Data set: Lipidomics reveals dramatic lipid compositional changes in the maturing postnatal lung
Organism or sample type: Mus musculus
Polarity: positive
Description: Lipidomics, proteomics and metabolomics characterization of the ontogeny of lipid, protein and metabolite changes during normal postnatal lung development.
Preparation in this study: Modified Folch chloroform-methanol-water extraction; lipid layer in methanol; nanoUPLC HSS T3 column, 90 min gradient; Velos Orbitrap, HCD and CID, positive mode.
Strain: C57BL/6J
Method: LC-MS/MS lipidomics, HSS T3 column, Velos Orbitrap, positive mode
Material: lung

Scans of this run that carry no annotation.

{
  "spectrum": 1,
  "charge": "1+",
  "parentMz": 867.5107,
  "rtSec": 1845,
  "m_z": [184.117, 185.012, 311.293, 385.253, 465.137, 481.253, 483.276, 621.482, 682.571, 695.471, 775.507, 809.791, 849.499, 850.427],
  "ab": [7.26, 4.92, 8.04, 100.00, 6.02, 7.26, 12.01, 9.22, 6.03, 28.91, 8.84, 5.54, 54.30, 10.47]
}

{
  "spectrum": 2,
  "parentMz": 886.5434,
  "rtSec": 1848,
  "m_z": [359.371, 385.220, 483.195, 509.347, 510.178, 626.574, 783.547, 801.453, 813.413, 826.385, 827.521, 842.198, 843.607, 868.568],
  "ab": [38.39, 36.97, 66.63, 66.45, 70.78, 40.90, 22.82, 24.36, 29.08, 29.28, 23.71, 42.69, 23.18, 100.00]
}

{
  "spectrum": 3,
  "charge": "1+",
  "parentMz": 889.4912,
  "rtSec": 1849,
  "m_z": [385.261, 407.277, 487.157, 505.191, 506.057, 871.552],
  "ab": [2.33, 14.83, 7.26, 100.00, 3.04, 10.19]
}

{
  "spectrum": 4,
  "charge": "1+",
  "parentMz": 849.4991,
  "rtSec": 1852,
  "m_z": [293.278, 311.267, 313.176, 385.187, 463.542, 465.063, 539.337, 695.280, 719.509, 775.365, 805.026, 818.738, 831.471, 832.766],
  "ab": [22.28, 18.03, 11.88, 100.00, 15.19, 9.50, 9.16, 12.89, 9.64, 11.10, 9.91, 10.88, 57.86, 30.05]
}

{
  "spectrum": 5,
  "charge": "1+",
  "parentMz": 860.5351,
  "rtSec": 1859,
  "m_z": [95.039, 184.072, 248.759, 258.265, 453.154, 459.191, 509.200, 510.196, 527.332, 557.297, 650.114, 658.695, 677.468, 857.468],
  "ab": [5.76, 100.00, 5.47, 6.09, 6.18, 8.45, 16.80, 10.39, 6.44, 5.08, 6.12, 7.14, 16.27, 6.25]
}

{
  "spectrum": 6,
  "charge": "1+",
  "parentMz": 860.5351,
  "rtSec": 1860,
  "m_z": [477.384, 509.228, 511.265, 769.759, 786.495, 787.606, 800.803, 801.487, 824.477, 829.808, 831.191, 842.579, 843.656, 860.529],
  "ab": [13.87, 14.53, 14.53, 14.38, 38.62, 11.16, 27.71, 72.31, 28.15, 15.25, 15.54, 100.00, 36.62, 33.35]
}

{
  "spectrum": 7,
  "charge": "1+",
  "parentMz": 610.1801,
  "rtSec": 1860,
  "m_z": [149.044, 167.054, 221.083, 225.041, 239.093, 281.050, 285.008, 299.060, 339.036, 344.974, 355.068, 400.981, 415.034, 418.992],
  "ab": [35.35, 13.73, 39.79, 7.45, 25.39, 21.13, 100.00, 41.70, 3.94, 13.49, 60.79, 18.23, 5.41, 17.18]
}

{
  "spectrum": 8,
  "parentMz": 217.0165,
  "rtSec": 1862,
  "m_z": [95.105, 119.035, 143.948, 155.114, 156.090, 157.997, 172.112, 173.110, 174.087, 175.160, 175.856, 189.122, 199.130, 200.007],
  "ab": [4.57, 10.13, 4.45, 60.21, 7.09, 81.93, 8.94, 67.58, 12.26, 11.25, 6.20, 21.36, 100.00, 26.54]
}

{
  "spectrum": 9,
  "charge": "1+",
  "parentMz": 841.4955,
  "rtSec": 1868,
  "m_z": [183.971, 359.352, 360.275, 385.369, 386.274, 455.081, 457.321, 657.717, 670.510, 701.507, 744.584, 783.511, 824.589, 825.534],
  "ab": [38.23, 20.09, 21.02, 18.90, 20.19, 13.84, 7.99, 9.13, 29.76, 13.67, 18.09, 14.83, 100.00, 9.41]
}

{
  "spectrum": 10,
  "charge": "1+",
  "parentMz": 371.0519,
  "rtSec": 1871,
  "m_z": [128.978, 147.042, 161.069, 194.947, 241.051, 259.095, 294.984, 311.103, 312.243, 328.961, 329.960, 353.088, 354.166, 355.055],
  "ab": [5.32, 4.03, 4.53, 31.23, 12.04, 22.07, 16.27, 23.50, 5.93, 100.00, 4.06, 29.20, 4.65, 14.89]
}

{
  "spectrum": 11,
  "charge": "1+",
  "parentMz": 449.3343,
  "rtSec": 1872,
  "m_z": [251.243, 278.145, 375.355, 386.368, 388.998, 390.132, 391.398, 403.388, 404.278, 405.394, 406.233, 431.273, 432.163, 433.281],
  "ab": [9.32, 6.92, 8.32, 13.57, 31.67, 13.01, 7.90, 6.75, 11.08, 7.32, 17.42, 100.00, 25.73, 6.29]
}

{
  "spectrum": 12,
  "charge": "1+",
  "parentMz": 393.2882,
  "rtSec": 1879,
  "m_z": [113.030, 114.046, 148.902, 149.923, 150.918, 167.984, 168.953, 263.101, 279.258, 280.205, 281.113, 319.313, 333.197, 375.302],
  "ab": [30.88, 25.51, 79.39, 76.81, 59.67, 14.51, 14.07, 29.64, 16.35, 67.58, 100.00, 18.19, 53.03, 32.01]
}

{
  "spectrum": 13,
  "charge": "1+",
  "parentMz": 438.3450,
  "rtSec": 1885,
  "m_z": [284.283, 380.041, 392.196, 393.248, 394.115, 420.291, 421.235],
  "ab": [2.74, 2.94, 18.38, 100.00, 2.81, 11.90, 6.56]
}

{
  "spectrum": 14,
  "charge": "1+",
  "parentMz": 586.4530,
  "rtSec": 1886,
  "m_z": [95.085, 124.999, 163.014, 181.026, 184.073, 250.251, 256.822, 299.706, 332.223, 391.902, 429.044, 527.346, 575.987, 578.485],
  "ab": [14.81, 67.14, 100.00, 29.68, 34.75, 31.57, 13.06, 12.95, 22.27, 13.13, 22.62, 43.43, 14.46, 14.40]
}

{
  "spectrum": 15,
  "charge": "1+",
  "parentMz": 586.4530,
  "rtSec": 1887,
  "m_z": [332.195, 501.182, 512.481, 523.362, 525.374, 526.620, 527.387, 528.475, 542.990, 555.526, 556.240, 568.397, 569.387, 570.151],
  "ab": [34.47, 15.26, 23.72, 11.34, 14.09, 18.22, 78.37, 42.38, 11.04, 14.65, 13.52, 100.00, 31.79, 12.62]
}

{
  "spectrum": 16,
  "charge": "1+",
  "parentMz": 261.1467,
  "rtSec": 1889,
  "m_z": [123.024, 128.059, 134.954, 137.173, 145.089, 149.058, 200.941, 202.091, 204.175, 205.198, 219.112, 233.176, 243.103, 244.159],
  "ab": [5.83, 4.23, 3.91, 6.70, 8.39, 3.83, 25.59, 4.15, 7.75, 6.30, 11.76, 7.18, 100.00, 6.63]
}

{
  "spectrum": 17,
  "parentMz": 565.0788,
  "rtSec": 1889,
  "m_z": [93.068, 98.871, 165.182, 184.073, 187.194, 195.035, 268.948, 310.993, 329.005, 371.052, 509.133, 535.535],
  "ab": [5.72, 5.53, 5.35, 10.64, 4.76, 100.00, 8.07, 12.94, 33.79, 73.58, 9.30, 5.63]
}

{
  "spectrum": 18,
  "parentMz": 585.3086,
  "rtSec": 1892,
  "m_z": [195.004, 262.759, 295.182, 346.299, 405.372, 427.252, 441.469, 524.367, 525.247, 527.321, 540.244, 553.781, 567.375, 568.147],
  "ab": [28.44, 16.26, 17.41, 15.47, 23.00, 20.28, 18.38, 38.06, 28.52, 56.45, 21.08, 18.96, 100.00, 26.37]
}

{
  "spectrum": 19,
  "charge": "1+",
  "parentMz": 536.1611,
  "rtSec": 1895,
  "m_z": [104.107, 149.044, 167.054, 184.073, 221.083, 223.062, 225.041, 239.094, 281.049, 299.060, 341.016, 344.974, 359.026, 415.034],
  "ab": [3.05, 54.79, 20.87, 3.08, 9.77, 7.65, 6.34, 6.24, 50.29, 100.00, 4.27, 35.18, 12.99, 16.64]
}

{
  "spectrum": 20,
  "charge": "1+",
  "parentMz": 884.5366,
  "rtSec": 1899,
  "m_z": [483.216, 509.230, 624.581, 626.612, 690.698, 699.706, 744.733, 811.436, 823.452, 848.526, 849.494, 857.613, 866.643, 867.685],
  "ab": [92.82, 100.00, 14.58, 9.59, 12.70, 12.73, 12.22, 20.03, 13.62, 22.75, 9.22, 9.63, 75.54, 9.30]
}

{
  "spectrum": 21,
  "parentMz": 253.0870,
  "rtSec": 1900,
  "m_z": [138.047, 139.044, 154.052, 169.059, 178.069, 193.117, 194.236, 195.035, 196.079, 196.771, 210.169, 210.986, 235.167, 236.180],
  "ab": [33.13, 2.87, 3.07, 3.00, 14.10, 3.94, 4.64, 11.72, 58.54, 7.54, 4.12, 15.45, 100.00, 30.13]
}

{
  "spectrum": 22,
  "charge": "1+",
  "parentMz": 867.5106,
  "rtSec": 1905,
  "m_z": [293.153, 385.225, 386.102, 465.254, 482.313, 483.183, 505.349, 506.277, 507.384, 695.552, 769.574, 775.510, 849.484, 850.572],
  "ab": [6.06, 100.00, 4.52, 5.08, 5.47, 13.56, 7.54, 7.16, 5.14, 22.84, 9.42, 5.79, 50.29, 6.71]
}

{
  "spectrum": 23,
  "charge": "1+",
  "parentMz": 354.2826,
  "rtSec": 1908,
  "m_z": [88.117, 103.018, 174.993, 267.012, 337.182],
  "ab": [6.72, 100.00, 73.68, 2.88, 30.00]
}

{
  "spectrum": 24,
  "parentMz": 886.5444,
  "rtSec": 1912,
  "m_z": [337.347, 341.275, 385.396, 483.316, 485.190, 509.187, 510.243, 527.205, 626.589, 701.275, 812.574, 813.535, 868.463, 869.479],
  "ab": [12.83, 13.18, 12.57, 21.78, 91.85, 78.56, 31.08, 12.96, 100.00, 12.04, 17.20, 20.56, 39.36, 23.83]
}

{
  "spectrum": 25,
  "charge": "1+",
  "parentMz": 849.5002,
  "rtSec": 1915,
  "m_z": [293.201, 311.129, 385.221, 465.155, 576.534, 603.558, 621.539, 695.590, 757.499, 775.543, 788.808, 789.474, 831.426, 832.301],
  "ab": [12.23, 14.75, 100.00, 9.16, 7.00, 6.12, 6.74, 7.62, 12.94, 10.74, 7.09, 7.82, 49.49, 6.35]
}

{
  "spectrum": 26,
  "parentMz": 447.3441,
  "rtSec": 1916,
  "m_z": [141.100, 149.089, 253.260, 289.072, 289.817, 307.094, 335.255, 387.193, 405.197, 411.362, 429.439, 430.292, 431.112, 432.115],
  "ab": [56.25, 9.30, 8.78, 100.00, 5.26, 44.21, 8.58, 12.34, 5.02, 5.36, 55.62, 8.43, 84.03, 6.92]
}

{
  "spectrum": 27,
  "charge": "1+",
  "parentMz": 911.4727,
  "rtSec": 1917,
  "m_z": [124.937, 176.991, 373.209, 509.200, 527.211, 561.257, 583.237, 837.429, 911.476],
  "ab": [1.79, 2.42, 2.84, 50.78, 25.22, 1.14, 3.38, 9.08, 100.00]
}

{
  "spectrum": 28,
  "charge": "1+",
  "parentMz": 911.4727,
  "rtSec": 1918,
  "m_z": [509.188, 510.163, 527.257, 651.587, 837.549, 893.637],
  "ab": [100.00, 24.23, 4.67, 2.09, 15.12, 4.73]
}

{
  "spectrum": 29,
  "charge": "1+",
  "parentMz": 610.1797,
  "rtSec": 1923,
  "m_z": [149.044, 167.054, 221.083, 225.041, 239.093, 281.049, 285.008, 299.060, 344.975, 355.068, 400.982, 415.034, 418.992],
  "ab": [13.65, 5.40, 23.44, 2.60, 15.98, 11.01, 32.54, 21.26, 5.67, 100.00, 9.47, 7.87, 7.71]
}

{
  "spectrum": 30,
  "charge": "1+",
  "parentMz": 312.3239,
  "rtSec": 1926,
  "m_z": [95.085, 109.100, 128.953, 164.105, 253.189, 271.164, 312.324],
  "ab": [0.66, 0.52, 0.65, 0.51, 0.51, 1.10, 100.00]
}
